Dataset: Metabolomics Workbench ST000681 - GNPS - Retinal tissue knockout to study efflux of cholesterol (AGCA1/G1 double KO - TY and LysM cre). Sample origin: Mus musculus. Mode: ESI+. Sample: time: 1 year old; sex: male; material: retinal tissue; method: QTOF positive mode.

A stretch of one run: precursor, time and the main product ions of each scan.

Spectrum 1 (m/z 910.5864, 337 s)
725.548=1.000
900.551=0.294
842.578=0.134
717.481=0.056
841.473=0.053

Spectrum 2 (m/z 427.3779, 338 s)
139.114=1.000
121.105=0.964
203.130=0.874
185.119=0.379
57.072=0.256
203.117=0.161
71.086=0.048
59.063=0.043

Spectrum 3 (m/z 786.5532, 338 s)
703.576=1.000
754.541=0.482
184.073=0.449
551.328=0.405
601.517=0.382
219.176=0.258
220.178=0.199
439.204=0.187
495.273=0.148
383.143=0.056
568.348=0.053
221.184=0.042
645.483=0.033
645.509=0.026
327.075=0.025

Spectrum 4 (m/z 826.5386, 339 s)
806.535=1.000
822.485=0.937
826.535=0.326
184.074=0.035
637.513=0.033
767.467=0.026
643.460=0.026
822.574=0.023

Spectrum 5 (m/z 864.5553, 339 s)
858.505=1.000
717.488=0.303
815.463=0.141
830.565=0.135
695.504=0.045
864.554=0.037
806.563=0.024

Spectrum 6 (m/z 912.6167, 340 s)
858.503=1.000
854.572=0.600
727.559=0.452
717.484=0.277
815.464=0.126
830.575=0.120
184.074=0.088
864.565=0.082
695.499=0.079
806.567=0.047
726.555=0.047
725.554=0.029

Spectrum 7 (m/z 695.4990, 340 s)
695.500=1.000
219.174=0.448
203.141=0.155
580.535=0.067
133.103=0.024
131.087=0.022
161.133=0.020
145.101=0.018
119.086=0.016
129.070=0.015
159.117=0.012
143.086=0.012
188.122=0.012
187.111=0.011
147.119=0.011
117.071=0.011
173.131=0.011
693.295=0.010
161.099=0.010

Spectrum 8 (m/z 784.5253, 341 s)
219.175=1.000
621.486=0.997
762.506=0.954
756.551=0.630
184.073=0.276
577.518=0.183
704.578=0.161
185.078=0.092
599.497=0.077
186.078=0.071
762.602=0.065
717.600=0.024

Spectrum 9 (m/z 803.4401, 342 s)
219.175=1.000
220.178=0.793
792.552=0.661
786.531=0.360
221.181=0.211
730.464=0.041
184.074=0.030
744.458=0.030
783.562=0.025
620.469=0.021

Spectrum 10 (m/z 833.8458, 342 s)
803.557=1.000
219.175=0.504
220.178=0.410
786.531=0.159
792.547=0.098
221.182=0.097
184.074=0.037
620.475=0.034
744.465=0.026

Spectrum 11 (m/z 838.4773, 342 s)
697.508=1.000
780.553=0.221
696.506=0.151
803.557=0.107
695.503=0.083
833.579=0.052
184.074=0.029

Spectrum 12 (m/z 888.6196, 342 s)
830.566=1.000
697.511=0.937
852.548=0.684
838.526=0.545
888.611=0.292
184.074=0.130
669.487=0.116
793.476=0.114
696.503=0.112
780.553=0.105
695.504=0.061
703.560=0.056

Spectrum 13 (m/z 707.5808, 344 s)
707.586=1.000
531.407=0.266
184.074=0.220
186.078=0.126
185.077=0.109
187.082=0.036
345.211=0.024
273.190=0.010
188.083=0.008
291.199=0.007
689.575=0.007

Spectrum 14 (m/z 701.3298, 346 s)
184.072=1.000
684.489=0.343
119.087=0.074
120.087=0.069
414.318=0.039
423.229=0.030
383.455=0.028
189.111=0.020

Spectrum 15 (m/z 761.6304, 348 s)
703.572=1.000
184.074=0.243
761.620=0.182
725.556=0.135
666.480=0.056
542.491=0.031

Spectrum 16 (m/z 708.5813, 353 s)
627.535=1.000
184.074=0.987
185.077=0.355
186.079=0.168
341.306=0.131
706.285=0.045

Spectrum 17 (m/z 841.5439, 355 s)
832.598=1.000
841.555=0.386
184.074=0.179
700.528=0.177
756.551=0.150
652.538=0.111
577.518=0.068
766.545=0.050
783.573=0.043
698.526=0.029
699.522=0.026

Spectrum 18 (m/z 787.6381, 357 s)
184.074=1.000
732.555=0.801
729.584=0.339
125.000=0.042
549.491=0.026
496.342=0.024

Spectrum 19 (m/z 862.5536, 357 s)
862.546=1.000
677.544=0.863
729.591=0.699
732.554=0.462
787.610=0.297
787.511=0.255
184.073=0.177
602.526=0.054
646.487=0.038
787.440=0.038
721.522=0.030
788.523=0.025
603.537=0.024
744.465=0.017

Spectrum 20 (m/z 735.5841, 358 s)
184.073=1.000
369.352=0.646
185.076=0.461
186.079=0.321
187.082=0.040
161.133=0.038
404.387=0.037
147.118=0.030

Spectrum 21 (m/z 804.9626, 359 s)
764.533=1.000
623.503=0.977
754.532=0.278
735.566=0.126
339.290=0.085
184.074=0.059
695.455=0.042
337.275=0.031
579.532=0.026
571.466=0.021

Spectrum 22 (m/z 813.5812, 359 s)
628.537=1.000
627.535=0.341
341.306=0.089
342.309=0.050

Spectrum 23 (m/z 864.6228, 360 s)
806.567=1.000
864.620=0.264
184.074=0.118
628.539=0.067
813.551=0.047

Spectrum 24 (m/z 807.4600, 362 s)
184.074=1.000
185.076=0.325
805.000=0.207
125.001=0.088
184.857=0.066
184.965=0.046
497.343=0.035
86.098=0.035
496.340=0.034
624.505=0.027
551.333=0.021

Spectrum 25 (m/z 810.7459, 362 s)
184.074=1.000
807.574=0.885
185.077=0.380
186.078=0.255
625.517=0.120
187.082=0.058
125.000=0.038
807.991=0.035

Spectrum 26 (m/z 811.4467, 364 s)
809.580=1.000
184.074=0.175
185.077=0.068
186.077=0.055
626.521=0.027

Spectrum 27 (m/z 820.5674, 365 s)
809.578=1.000
811.583=0.570
385.273=0.330
184.074=0.096
626.524=0.073
338.308=0.066
733.559=0.032
635.537=0.022
186.077=0.022

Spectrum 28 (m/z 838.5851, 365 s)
653.547=1.000
697.519=0.111
820.556=0.074
652.537=0.052
809.575=0.047
651.532=0.037
811.584=0.029
385.273=0.026

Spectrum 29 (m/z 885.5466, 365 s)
653.547=1.000
838.555=0.603
651.532=0.170
697.516=0.116
652.540=0.050

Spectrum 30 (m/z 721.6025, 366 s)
184.074=1.000
185.077=0.167
186.079=0.072

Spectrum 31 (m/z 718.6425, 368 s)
184.075=1.000
185.077=0.361
700.585=0.116
716.305=0.057
682.566=0.047
125.001=0.042
264.271=0.024
520.512=0.022

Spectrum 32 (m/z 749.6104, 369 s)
719.598=1.000
749.616=0.404
739.572=0.388
184.074=0.296
680.498=0.125
556.504=0.077
718.592=0.046
185.075=0.037

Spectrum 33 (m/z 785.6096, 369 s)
623.505=1.000
184.074=0.724
780.553=0.548
185.077=0.264
186.079=0.182
721.478=0.087
651.533=0.077
597.486=0.070
783.079=0.040
591.537=0.032

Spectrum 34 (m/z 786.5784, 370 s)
184.075=1.000
645.486=0.758
743.462=0.534
623.502=0.376
185.077=0.359
186.079=0.284
780.550=0.202
164.008=0.111
187.080=0.051
783.996=0.044
783.089=0.042
784.583=0.042
663.483=0.031
487.220=0.029

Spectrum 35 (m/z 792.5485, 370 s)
786.505=1.000
785.579=0.534
786.578=0.385
792.559=0.338
645.486=0.273
623.503=0.267
743.464=0.164
184.074=0.086
651.529=0.035
185.078=0.027
186.079=0.024
780.556=0.023
734.563=0.021

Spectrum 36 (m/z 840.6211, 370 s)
833.589=1.000
782.569=0.646
184.075=0.428
699.536=0.316
655.557=0.074
185.078=0.057

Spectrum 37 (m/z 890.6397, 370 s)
832.584=1.000
782.568=0.664
854.566=0.584
840.560=0.475
699.534=0.453
833.592=0.431
890.633=0.282
184.074=0.172
671.505=0.079
655.559=0.074
795.496=0.069

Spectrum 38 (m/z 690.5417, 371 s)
690.540=1.000
184.074=0.324
549.488=0.300
450.300=0.008
688.340=0.007

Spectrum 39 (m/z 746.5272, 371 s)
690.541=1.000
549.486=0.338
184.074=0.336
383.257=0.122
364.260=0.041
385.275=0.037
605.496=0.037
362.246=0.035
623.505=0.024

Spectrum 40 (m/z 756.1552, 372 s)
746.562=1.000
690.536=0.497
184.074=0.206
383.257=0.121
549.488=0.096
385.279=0.056
605.495=0.038
362.246=0.038
364.259=0.032
623.507=0.028

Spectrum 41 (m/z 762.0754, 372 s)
746.562=1.000
184.074=0.856
690.543=0.377
756.549=0.342
185.077=0.173
186.078=0.147
577.516=0.088
549.493=0.077
383.256=0.061
187.081=0.034
623.500=0.024
605.498=0.023
615.535=0.021
385.271=0.021
362.245=0.020

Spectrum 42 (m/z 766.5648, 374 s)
625.509=1.000
623.505=0.300
624.508=0.270
581.542=0.042

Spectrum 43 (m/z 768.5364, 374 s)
625.512=1.000
768.541=0.257
766.530=0.185
624.507=0.136
627.519=0.111
623.505=0.090
599.502=0.031
626.513=0.024
581.541=0.021

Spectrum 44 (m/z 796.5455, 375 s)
784.587=1.000
184.074=0.460
361.275=0.107
338.305=0.023

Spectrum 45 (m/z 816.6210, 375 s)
758.571=1.000
796.567=0.272
784.586=0.229
184.074=0.185
631.556=0.149
675.534=0.093
361.276=0.049
630.556=0.026
629.547=0.023

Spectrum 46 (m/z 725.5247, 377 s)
722.513=1.000
725.529=0.907
584.510=0.556
359.259=0.373
364.261=0.205
581.493=0.132
583.509=0.037
361.265=0.031
482.268=0.029
279.267=0.024
360.262=0.024
338.280=0.024
266.286=0.023
337.274=0.021

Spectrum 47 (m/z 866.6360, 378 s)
808.585=1.000
599.504=0.303
725.551=0.182
184.074=0.112
313.275=0.063
740.523=0.028

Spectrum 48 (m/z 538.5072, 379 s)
262.253=1.000
518.492=0.903
520.495=0.462
263.257=0.146
280.264=0.129
538.510=0.093
500.489=0.082
250.254=0.079
264.260=0.069
381.300=0.034
518.409=0.023
159.067=0.021
281.270=0.020

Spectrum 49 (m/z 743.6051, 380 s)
575.503=1.000
716.554=0.853
184.074=0.405
602.515=0.166
600.506=0.043
601.511=0.025

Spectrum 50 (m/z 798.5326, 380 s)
788.599=1.000
579.535=0.452
603.532=0.263
184.073=0.143
787.592=0.141
788.501=0.106
613.557=0.081
647.500=0.064
185.075=0.051
186.078=0.043
385.274=0.042
745.481=0.037
391.281=0.028
748.530=0.024
740.522=0.023

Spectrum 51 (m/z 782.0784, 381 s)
184.073=1.000
731.607=0.490
713.595=0.035
124.999=0.027

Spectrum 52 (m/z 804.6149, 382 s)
794.591=1.000
792.585=0.688
605.548=0.376
746.570=0.265
184.073=0.221
651.523=0.214
804.609=0.214
653.547=0.122
649.518=0.035
607.559=0.033
794.526=0.031
185.076=0.030
736.570=0.026
734.569=0.024
625.515=0.022

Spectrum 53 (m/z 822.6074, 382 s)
820.586=1.000
184.074=0.390
185.076=0.035
637.552=0.025

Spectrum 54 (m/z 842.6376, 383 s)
784.582=1.000
834.600=0.249
184.074=0.165
657.571=0.122
701.551=0.028
656.567=0.024

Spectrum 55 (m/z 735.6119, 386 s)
184.073=1.000
185.075=0.371
733.233=0.171
125.000=0.091
184.857=0.076
497.344=0.055
184.965=0.043
496.340=0.042
86.098=0.035
479.333=0.032
478.331=0.028
552.508=0.026

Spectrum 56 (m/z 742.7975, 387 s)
601.519=1.000
184.074=0.585
734.569=0.229
735.573=0.154
185.076=0.049

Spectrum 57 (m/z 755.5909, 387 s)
742.563=1.000
753.587=0.921
601.520=0.467
478.332=0.299
694.517=0.296
570.526=0.176
734.573=0.135
551.506=0.070
713.441=0.038
696.531=0.025
479.326=0.025
478.266=0.020

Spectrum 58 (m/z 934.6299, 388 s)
675.536=1.000
816.557=0.815
934.633=0.687
184.074=0.120
766.559=0.095
625.518=0.044
631.563=0.036

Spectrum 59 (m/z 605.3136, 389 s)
605.313=1.000
575.307=0.271
117.011=0.206
575.272=0.032

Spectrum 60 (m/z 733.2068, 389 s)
184.074=1.000
185.077=0.200
186.079=0.050
731.609=0.041
714.596=0.027

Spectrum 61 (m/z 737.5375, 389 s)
184.074=1.000
185.077=0.452
186.079=0.353
733.615=0.343
732.611=0.262
735.228=0.061
187.081=0.055
734.574=0.025
125.001=0.024

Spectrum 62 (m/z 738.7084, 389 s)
184.074=1.000
186.079=0.448
185.078=0.442
187.082=0.092
125.001=0.022

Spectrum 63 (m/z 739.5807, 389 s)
737.578=1.000
739.583=0.704
184.074=0.613
186.079=0.361
185.078=0.315
187.081=0.099
188.083=0.035
737.245=0.026
